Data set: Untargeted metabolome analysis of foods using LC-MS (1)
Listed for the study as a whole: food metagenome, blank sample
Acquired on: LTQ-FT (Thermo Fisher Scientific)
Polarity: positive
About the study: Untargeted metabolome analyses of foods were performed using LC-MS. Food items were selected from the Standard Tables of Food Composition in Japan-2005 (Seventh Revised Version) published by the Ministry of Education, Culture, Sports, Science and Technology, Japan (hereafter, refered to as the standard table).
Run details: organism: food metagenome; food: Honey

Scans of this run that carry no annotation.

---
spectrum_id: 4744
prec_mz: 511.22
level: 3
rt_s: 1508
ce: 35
masses: [219.213, 228.893, 271.129, 292.032, 305.296, 313.269, 331.192, 332.251, 333.316, 349.127, 389.339, 391.264, 420.396, 433.303, 439.421, 475.257, 493.348, 494.183]
heights: [2, 8, 2, 4, 2, 2, 7, 2, 2, 100, 3, 14, 2, 3, 4, 4, 36, 2]

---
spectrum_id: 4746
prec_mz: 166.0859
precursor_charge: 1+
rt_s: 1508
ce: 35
masses: [119.942, 148.971]
heights: [100, 7]

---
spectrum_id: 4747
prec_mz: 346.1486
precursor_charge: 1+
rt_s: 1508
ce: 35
masses: [119.978, 166.017, 244.134, 262.093, 263.145, 302.132, 328.080, 333.899]
heights: [13, 100, 3, 64, 47, 3, 24, 3]

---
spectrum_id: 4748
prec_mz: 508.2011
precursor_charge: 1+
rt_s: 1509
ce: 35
masses: [166.060, 262.021, 324.997, 326.699, 328.140, 345.338, 346.241, 424.032, 489.526, 490.245, 491.392]
heights: [100, 3, 6, 4, 10, 11, 5, 7, 7, 18, 2]

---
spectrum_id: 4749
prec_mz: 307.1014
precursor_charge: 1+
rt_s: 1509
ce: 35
masses: [126.997, 144.941, 163.127, 170.931, 181.128, 211.148, 212.234, 222.823, 229.032, 241.188, 247.069, 251.058, 253.089, 261.056, 271.141, 277.061, 279.010, 289.076]
heights: [6, 23, 9, 3, 8, 13, 4, 4, 14, 3, 6, 3, 16, 17, 32, 8, 3, 100]

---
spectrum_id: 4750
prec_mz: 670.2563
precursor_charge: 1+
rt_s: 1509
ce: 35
masses: [271.229, 276.978, 288.985, 325.246, 328.285, 342.943, 466.808, 472.231, 486.999, 507.978, 579.557, 580.358, 581.041, 628.505, 634.117, 651.611, 652.266, 653.567]
heights: [12, 8, 8, 63, 100, 12, 8, 15, 7, 39, 21, 12, 11, 15, 13, 21, 44, 35]

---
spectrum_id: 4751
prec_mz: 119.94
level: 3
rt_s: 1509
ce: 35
masses: [90.974, 92.966, 102.953]
heights: [10, 100, 88]

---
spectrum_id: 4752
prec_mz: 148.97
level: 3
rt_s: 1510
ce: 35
masses: [131.015]
heights: [100]

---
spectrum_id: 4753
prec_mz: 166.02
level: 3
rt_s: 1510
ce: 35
masses: [119.948, 149.040, 159.024]
heights: [100, 9, 3]

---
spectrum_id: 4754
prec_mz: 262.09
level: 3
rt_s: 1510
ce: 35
masses: [226.197, 244.184]
heights: [7, 100]

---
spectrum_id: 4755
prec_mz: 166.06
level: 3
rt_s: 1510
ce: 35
masses: [120.020, 149.052]
heights: [100, 5]

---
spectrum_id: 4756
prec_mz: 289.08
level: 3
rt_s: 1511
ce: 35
masses: [99.106, 117.146, 127.047, 132.846, 139.169, 145.010, 153.184, 164.880, 181.052, 186.917, 211.267, 225.359, 229.189, 243.071, 246.920, 253.138, 260.856, 271.137]
heights: [9, 7, 21, 5, 5, 7, 8, 19, 33, 22, 9, 14, 17, 45, 14, 22, 30, 100]

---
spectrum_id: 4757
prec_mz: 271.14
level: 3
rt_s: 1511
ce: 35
masses: [225.140, 241.071, 253.031]
heights: [53, 69, 100]

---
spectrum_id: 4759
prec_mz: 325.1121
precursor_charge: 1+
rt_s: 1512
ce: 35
masses: [126.962, 144.876, 162.829, 199.093, 216.804, 222.960, 247.172, 253.050, 258.127, 258.978, 268.190, 269.285, 270.984, 288.337, 289.015, 307.119]
heights: [3, 7, 13, 3, 3, 2, 3, 10, 7, 12, 12, 7, 29, 15, 100, 13]

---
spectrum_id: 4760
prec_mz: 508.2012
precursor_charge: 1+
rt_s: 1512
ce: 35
masses: [166.090, 328.175, 346.235, 424.108, 472.236, 489.597, 490.365, 491.510, 499.325]
heights: [100, 9, 4, 3, 3, 13, 19, 2, 3]

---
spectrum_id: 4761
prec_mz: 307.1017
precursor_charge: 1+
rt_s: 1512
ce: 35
masses: [126.980, 145.004, 162.856, 187.104, 198.985, 202.969, 227.012, 229.026, 235.085, 240.957, 242.885, 253.040, 258.944, 261.182, 270.948, 278.332, 278.971, 288.969]
heights: [10, 20, 5, 4, 5, 3, 3, 12, 4, 13, 6, 4, 5, 27, 30, 3, 4, 100]

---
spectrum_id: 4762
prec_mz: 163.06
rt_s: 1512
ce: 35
masses: [84.908, 99.049, 106.959, 114.905, 116.968, 118.035, 126.860, 134.926, 144.940]
heights: [7, 3, 7, 8, 72, 24, 17, 21, 100]

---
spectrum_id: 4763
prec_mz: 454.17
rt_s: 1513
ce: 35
masses: [165.999, 271.033, 288.934, 292.048, 328.279, 364.113, 424.022, 435.205, 436.270, 444.769]
heights: [100, 12, 12, 7, 3, 3, 2, 5, 10, 2]

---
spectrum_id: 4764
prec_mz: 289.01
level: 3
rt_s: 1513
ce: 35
masses: [97.058, 126.935, 144.932, 146.877, 155.255, 163.188, 169.136, 186.871, 193.188, 195.054, 199.403, 223.070, 229.051, 235.011, 241.308, 242.794, 253.014, 271.045]
heights: [4, 8, 3, 3, 4, 3, 6, 3, 20, 2, 6, 9, 5, 13, 9, 5, 26, 100]

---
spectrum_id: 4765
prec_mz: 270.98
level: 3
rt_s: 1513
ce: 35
masses: [96.947, 145.141, 151.341, 163.224, 165.067, 177.350, 181.193, 188.999, 192.947, 203.108, 204.960, 207.061, 225.234, 235.157, 241.218, 253.102]
heights: [13, 39, 17, 10, 14, 31, 19, 19, 34, 6, 35, 26, 21, 65, 89, 100]

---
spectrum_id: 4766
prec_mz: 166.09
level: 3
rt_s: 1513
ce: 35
masses: [120.018, 148.952]
heights: [100, 6]

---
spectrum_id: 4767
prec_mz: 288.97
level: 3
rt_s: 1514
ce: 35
masses: [157.021, 169.141, 173.054, 178.094, 193.041, 196.239, 203.180, 215.370, 229.057, 235.088, 241.258, 243.165, 253.102, 260.653, 270.991]
heights: [16, 23, 33, 19, 31, 26, 20, 27, 21, 14, 15, 76, 93, 47, 100]

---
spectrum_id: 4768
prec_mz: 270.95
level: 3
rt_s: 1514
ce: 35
masses: [96.940, 145.061, 151.179, 163.136, 225.158, 229.394, 241.158, 242.876, 253.068]
heights: [66, 22, 17, 16, 19, 85, 45, 80, 100]

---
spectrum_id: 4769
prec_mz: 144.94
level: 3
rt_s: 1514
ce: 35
masses: [71.055, 86.835, 88.937, 99.046, 126.883]
heights: [34, 16, 44, 59, 100]

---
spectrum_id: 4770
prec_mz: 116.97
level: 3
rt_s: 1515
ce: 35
masses: [54.780, 68.850, 72.892, 98.860]
heights: [20, 40, 44, 100]

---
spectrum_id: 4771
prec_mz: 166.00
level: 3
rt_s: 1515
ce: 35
masses: [120.014, 148.298, 149.128]
heights: [100, 3, 5]

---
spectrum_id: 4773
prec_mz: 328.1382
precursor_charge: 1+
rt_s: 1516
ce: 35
masses: [292.158, 310.124]
heights: [5, 100]

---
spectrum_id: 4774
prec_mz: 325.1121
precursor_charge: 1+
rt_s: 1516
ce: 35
masses: [126.920, 144.884, 162.898, 222.965, 247.054, 252.977, 258.863, 268.134, 269.117, 270.973, 288.790, 307.134]
heights: [3, 5, 12, 2, 3, 7, 16, 10, 7, 21, 100, 12]

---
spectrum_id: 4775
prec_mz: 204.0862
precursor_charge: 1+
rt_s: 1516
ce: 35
masses: [83.939, 95.945, 113.912, 125.997, 126.939, 137.914, 143.976, 145.051, 150.034, 156.009, 161.961, 167.993, 186.000, 187.093]
heights: [2, 14, 53, 26, 2, 27, 11, 3, 7, 22, 2, 100, 39, 2]

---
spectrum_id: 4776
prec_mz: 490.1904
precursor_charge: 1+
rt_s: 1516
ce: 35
masses: [166.096, 310.170, 311.229, 328.129, 454.240, 455.337, 472.248, 473.193]
heights: [3, 10, 8, 3, 7, 7, 100, 93]
